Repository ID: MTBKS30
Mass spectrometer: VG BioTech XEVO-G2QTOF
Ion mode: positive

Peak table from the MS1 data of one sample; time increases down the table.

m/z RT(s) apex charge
610.156 315 2.4e2 -
527.197 316 3.4e2 -
495.208 316 2.5e2 -
481.198 316 2.0e2 -
196.134 316 2.0e2 -
611.371 316 1.8e2 -
610.147 316 1.2e2 -
612.186 316 2.4e2 -
585.248 316 1.7e2 -
721.333 316 1.3e2 -
643.183 317 3.5e2 -
473.157 317 1.5e2 -
186.958 318 3.5e2 -
663.112 318 2.8e2 -
188.961 318 1.3e2 -
449.109 318 1.2e2 -
447.317 320 2.4e2 -
453.268 320 1.8e2 -
1119.350 320 1.5e2 1
211.135 320 1.2e2 -
594.166 321 3.9e2 -
512.186 321 2.9e2 -
475.174 321 2.4e2 -
819.289 321 1.2e2 -
190.958 321 1.5e2 -
721.111 321 1.4e2 -
128.952 322 3.0e2 -
363.106 322 3.0e2 -
1119.366 322 1.6e2 -
721.093 322 1.3e2 -
449.198 322 1.2e2 -
621.185 323 3.6e2 -
745.128 323 2.2e2 -
529.204 323 1.7e2 -
553.253 323 1.4e2 -
651.192 323 1.3e2 -
644.195 323 1.4e2 -
139.988 324 3.0e2 -
651.216 324 1.6e2 -
466.200 324 1.5e2 -
149.134 324 1.4e2 -
112.019 324 2.7e2 -
155.106 324 2.6e2 -
147.931 324 1.8e2 -
167.141 324 1.6e2 -
527.176 324 1.3e2 -
139.110 325 2.0e2 -
149.930 325 1.9e2 -
171.140 325 1.4e2 -
130.965 325 3.8e2 -
593.144 325 1.7e2 -
171.993 326 2.1e2 -
184.988 326 1.9e2 -
195.138 326 1.6e2 -
182.987 326 1.6e2 -
223.993 326 1.6e2 -
90.505 326 1.8e2 -
973.500 326 1.3e2 -
267.195 326 1.3e2 -
625.150 326 1.2e2 -
169.976 328 3.8e2 -
568.225 328 1.5e2 -
449.109 328 1.4e2 -
579.190 328 2.8e2 -
182.983 328 1.7e2 -
552.243 329 3.5e2 -
453.264 329 2.4e2 -
231.158 329 2.3e2 -
641.198 329 2.0e2 -
497.212 329 1.3e2 -
571.228 329 1.3e2 -
638.195 330 2.6e2 -
553.243 330 2.3e2 -
417.245 330 2.2e2 -
204.132 330 1.8e2 -
278.641 330 1.8e2 -
184.981 330 1.7e2 -
512.221 330 1.3e2 -
157.123 330 1.2e2 -
576.303 330 1.4e2 -
825.426 330 1.3e2 -
593.157 331 3.2e2 -
574.277 331 1.9e2 -
188.955 331 1.7e2 -
111.521 331 1.4e2 -
593.178 331 4.0e2 -
128.949 331 3.2e2 -
574.288 331 2.7e2 -
495.201 331 1.2e2 -
110.019 332 3.4e2 -
209.153 332 1.7e2 -
533.207 332 1.7e2 -
451.243 332 2.5e2 -
153.127 332 2.3e2 -
163.038 333 1.6e2 -
155.104 333 1.4e2 -
190.955 333 1.6e2 -
765.113 333 1.2e2 -
763.132 334 4.0e2 1
569.229 334 2.3e2 -
1151.367 334 2.1e2 1
567.246 334 1.5e2 -
1169.362 335 2.6e2 -
188.957 336 2.2e2 -
761.126 336 1.7e2 -
609.156 337 1.7e2 -
608.144 337 4.0e2 -
530.211 337 2.8e2 -
169.083 337 2.2e2 -
139.115 337 1.9e2 -
182.963 337 1.2e2 -
184.983 338 2.5e2 -
169.087 338 2.1e2 -
466.191 338 2.1e2 -
467.208 338 1.4e2 -
467.240 338 2.0e2 -
454.269 338 1.8e2 -
545.218 338 1.7e2 -
184.992 338 1.6e2 -
475.174 338 1.5e2 -
674.245 338 1.4e2 -
125.096 339 1.7e2 -
239.169 339 1.6e2 -
171.991 339 1.3e2 -
626.160 339 3.7e2 -
199.985 339 1.3e2 -
625.147 339 3.8e2 -
579.196 339 3.5e2 1
565.227 339 2.2e2 -
223.991 339 1.2e2 -
158.003 339 3.2e2 -
139.988 340 2.8e2 -
188.200 340 2.5e2 -
155.107 340 1.5e2 -
625.177 340 2.6e2 -
130.010 340 2.0e2 -
147.929 340 1.8e2 -
190.960 340 1.3e2 -
157.998 340 2.3e2 -
183.136 341 2.1e2 -
139.111 341 4.0e2 -
130.967 341 2.7e2 -
421.276 341 1.8e2 -
149.930 341 1.6e2 -
544.225 341 1.6e2 -
537.238 341 1.6e2 -
201.114 341 1.4e2 -
110.020 341 3.9e2 -
184.987 341 2.5e2 -
199.987 341 2.2e2 -
188.957 341 1.6e2 -
89.507 341 1.4e2 -
159.964 341 1.2e2 -
648.179 342 2.9e2 -
130.007 342 2.1e2 -
153.093 342 1.8e2 -
190.955 342 1.5e2 -
537.247 342 1.4e2 -
239.168 342 1.9e2 -
361.090 342 1.6e2 -
225.150 342 1.3e2 -
130.051 342 1.2e2 -
169.976 342 3.0e2 -
481.185 342 2.4e2 -
557.210 342 2.3e2 -
492.182 342 2.2e2 -
607.139 342 2.1e2 -
169.982 342 1.7e2 -
544.205 342 1.6e2 -
112.520 342 1.2e2 -
607.156 343 3.3e2 -
325.089 343 3.5e2 -
567.167 343 2.5e2 -
512.183 343 2.5e2 -
636.315 343 1.8e2 -
544.219 344 3.6e2 -
128.952 344 2.0e2 -
595.171 344 1.6e2 -
550.232 344 1.6e2 -
183.139 344 1.3e2 -
139.113 345 3.3e2 -
546.236 345 2.3e2 -
111.522 345 2.1e2 -
182.965 345 1.6e2 -
154.989 345 1.6e2 -
209.155 345 1.5e2 -
90.504 345 1.2e2 -
141.957 345 1.2e2 -
606.236 346 2.8e2 -
186.956 346 3.1e2 -
153.126 346 2.8e2 -
90.508 346 1.9e2 -
169.125 347 1.4e2 -
509.185 347 3.1e2 -
548.194 347 1.8e2 -
579.184 347 1.8e2 -
485.203 347 1.5e2 -
157.123 347 1.4e2 -
158.003 348 3.4e2 -
550.221 348 2.9e2 -
432.226 348 2.8e2 -
548.215 348 1.6e2 -
190.959 348 1.3e2 -
421.244 348 1.3e2 -
532.206 349 2.5e2 -
182.986 349 2.1e2 -
385.217 349 1.8e2 -
190.953 349 1.5e2 -
614.235 349 3.0e2 -
186.981 349 1.5e2 -
149.931 349 1.3e2 -
155.108 349 1.2e2 -
481.221 349 1.2e2 -
579.195 350 3.5e2 -
433.235 350 1.9e2 -
199.986 350 1.8e2 -
113.018 350 1.4e2 -
239.168 350 1.2e2 -
110.022 350 2.4e2 -
581.190 350 1.2e2 -
223.989 351 1.2e2 -
169.978 351 3.0e2 -
139.990 351 1.8e2 -
184.985 351 1.8e2 -
182.964 351 1.6e2 -
171.137 352 1.6e2 -
139.986 352 2.1e2 -
153.092 352 1.8e2 -
183.137 352 1.6e2 -
551.224 352 1.9e2 -
509.182 353 2.0e2 -
509.172 355 2.0e2 -
1121.353 355 2.0e2 -
149.933 355 1.6e2 -
530.209 356 4.0e2 -
1040.401 356 2.5e2 -
651.183 356 2.0e2 -
459.174 356 1.4e2 -
748.145 357 3.8e2 -
749.108 357 2.7e2 -
745.143 357 2.7e2 -
652.182 357 1.4e2 -
909.435 357 1.5e2 -
163.039 358 2.8e2 -
153.127 358 1.6e2 -
89.506 358 1.6e2 -
130.049 359 1.4e2 -
418.236 359 1.4e2 -
601.298 359 1.2e2 -
610.271 360 2.4e2 -
139.115 360 1.2e2 -
169.086 360 3.8e2 -
155.107 360 1.2e2 -
188.957 360 1.2e2 -
453.264 361 3.7e2 -
515.207 361 2.8e2 -
399.231 361 2.4e2 -
586.266 361 2.2e2 -
186.958 361 2.2e2 -
586.279 361 2.0e2 -
565.212 361 1.4e2 -
354.113 361 1.2e2 -
611.265 363 3.6e2 1
533.221 363 2.6e2 -
304.565 363 2.6e2 -
512.190 363 2.5e2 -
707.220 363 2.5e2 -
389.251 363 2.5e2 -
453.277 363 1.5e2 -
102.033 363 1.2e2 -
169.089 364 2.7e2 -
526.212 364 2.6e2 -
1070.412 364 2.4e2 -
324.080 364 2.3e2 -
211.134 365 3.8e2 -
169.122 365 1.8e2 -
133.100 365 1.3e2 -
563.207 365 3.7e2 -
622.208 365 2.5e2 -
151.111 365 1.4e2 -
153.137 365 1.3e2 -
130.966 366 3.7e2 -
571.242 366 1.3e2 -
90.505 366 1.9e2 -
199.990 366 1.2e2 -
139.112 366 1.7e2 -
184.987 366 2.7e2 -
190.957 366 1.4e2 -
110.020 367 4.0e2 -
112.519 367 1.2e2 -
622.199 367 1.8e2 -
209.152 367 1.5e2 -
564.215 367 1.3e2 -
185.152 367 1.2e2 -
147.931 367 1.6e2 -
563.215 368 2.1e2 -
128.953 368 2.0e2 -
182.985 368 1.8e2 -
130.968 368 2.9e2 -
623.180 368 2.4e2 -
190.955 368 2.0e2 -
149.929 368 1.6e2 -
130.008 368 2.6e2 -
624.218 368 1.4e2 -
527.199 368 1.2e2 -
158.003 369 3.7e2 -
191.160 369 1.4e2 -
184.984 369 3.9e2 -
147.934 369 1.5e2 -
153.126 369 2.4e2 -
141.983 369 1.4e2 -
400.357 369 3.9e2 -
191.165 370 2.0e2 -
183.140 370 1.2e2 -
186.956 370 2.3e2 -
188.952 370 1.8e2 -
111.984 370 1.2e2 -
143.041 370 1.4e2 -
99.081 370 1.2e2 -
102.011 370 1.2e2 -
135.117 370 1.2e2 -
400.351 370 2.6e2 -
213.149 370 1.3e2 -
128.952 372 2.0e2 -
111.522 372 2.0e2 -
90.505 372 1.3e2 -
509.190 372 1.2e2 -
190.958 372 1.3e2 -
171.993 373 1.9e2 -
127.077 373 1.4e2 -
112.520 373 1.2e2 -
494.192 373 2.6e2 -
102.034 373 1.3e2 -
568.163 373 1.2e2 -
147.930 374 2.3e2 -
169.120 374 2.0e2 -
139.991 374 1.7e2 -
89.506 374 1.5e2 -
149.929 374 1.5e2 -
465.220 374 1.5e2 -
132.533 374 1.2e2 -
169.980 374 2.7e2 -
154.992 374 2.1e2 -
139.987 374 3.1e2 -
199.988 374 2.1e2 -
153.135 375 1.6e2 -
400.363 375 2.6e2 -
130.011 375 1.8e2 -
190.954 375 1.3e2 -
674.228 375 3.8e2 -
188.960 375 2.1e2 -
171.142 375 1.7e2 -
186.955 376 2.8e2 -
223.989 376 2.4e2 -
223.168 376 1.6e2 -
163.040 376 1.6e2 -
169.123 376 3.0e2 -
253.183 376 1.7e2 -
195.994 376 1.5e2 -
91.504 376 1.2e2 -
130.008 376 2.8e2 -
169.976 376 2.5e2 -
112.519 376 2.0e2 -
186.979 376 1.2e2 -
113.017 377 1.8e2 -
133.101 377 1.3e2 -
190.958 377 1.9e2 -
675.234 377 1.6e2 -
183.137 377 1.4e2 -
89.504 377 1.3e2 -
156.988 377 1.2e2 -
295.230 377 1.7e2 -
451.237 378 1.8e2 -
447.317 378 1.4e2 -
147.929 378 1.2e2 -
171.996 378 1.8e2 -
459.299 378 1.2e2 -
90.506 379 2.6e2 -
433.236 379 2.4e2 -
295.223 379 2.0e2 -
102.035 379 1.2e2 -
188.957 380 1.6e2 -
186.956 381 3.3e2 -
1091.345 381 3.2e2 -
302.569 381 2.8e2 -
324.095 381 2.7e2 -
182.985 381 1.8e2 -
1071.429 381 1.7e2 -
149.132 381 1.4e2 -
169.118 381 1.3e2 -
128.949 382 2.5e2 -
707.374 382 2.5e2 -
573.254 382 2.5e2 -
1075.364 382 1.4e2 -
304.566 382 2.8e2 -
154.989 382 1.4e2 -
139.982 382 1.4e2 -
570.234 383 3.0e2 -
531.208 383 1.9e2 -
171.137 383 1.7e2 -
